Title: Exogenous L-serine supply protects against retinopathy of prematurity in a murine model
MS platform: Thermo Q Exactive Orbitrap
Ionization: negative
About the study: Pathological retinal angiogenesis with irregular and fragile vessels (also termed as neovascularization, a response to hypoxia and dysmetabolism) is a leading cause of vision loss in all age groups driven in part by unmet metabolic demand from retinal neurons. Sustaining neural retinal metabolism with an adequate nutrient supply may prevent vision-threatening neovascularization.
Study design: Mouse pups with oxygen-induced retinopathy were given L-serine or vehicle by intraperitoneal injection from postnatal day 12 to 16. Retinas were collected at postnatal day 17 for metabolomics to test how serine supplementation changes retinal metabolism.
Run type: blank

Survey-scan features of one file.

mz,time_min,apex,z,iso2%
267.2317,4.99,1.7e4,-,-
83.0374,4.99,1.5e4,-,-
241.1193,4.99,1.5e4,-,-
149.0340,4.99,1.5e4,-,-
235.0724,4.99,1.5e4,-,-
109.0598,4.99,1.2e4,-,-
185.0647,4.99,1.2e4,-,-
265.1193,4.99,1.1e4,-,-
251.9940,4.99,1.1e4,-,-
132.0826,4.99,9.9e3,-,-
629.2521,4.99,9.6e3,-,-
291.1101,4.99,9.0e3,-,-
74.0235,4.99,8.7e3,-,-
82.0294,4.99,7.7e3,-,-
187.2163,4.99,7.7e3,-,-
242.0783,4.99,7.5e3,-,-
78.3849,5.01,1.9e4,-,-
211.0804,5.01,1.4e4,-,-
178.0970,5.01,1.3e4,-,-
96.0190,5.01,1.3e4,-,-
279.1099,5.01,1.3e4,-,-
195.0871,5.01,1.3e4,-,-
263.1038,5.01,1.2e4,-,-
323.1673,5.01,1.2e4,-,-
165.0178,5.01,1.1e4,-,-
353.9541,5.01,1.1e4,-,-
279.6688,5.01,1.0e4,-,-
146.0475,5.01,1.0e4,-,-
208.9330,5.01,1.0e4,-,-
78.3541,5.01,9.7e3,-,-
309.1518,5.01,9.1e3,-,-
285.1094,5.01,8.6e3,-,-
82.0478,5.01,8.5e3,-,-
125.0535,5.01,8.4e3,-,-
78.3851,5.03,1.4e4,-,-
221.9321,5.03,1.3e4,-,-
135.9436,5.03,1.1e4,-,-
86.0315,5.03,9.5e3,-,-
69.8915,5.03,6.3e3,-,-
183.0297,5.05,1.1e4,-,-
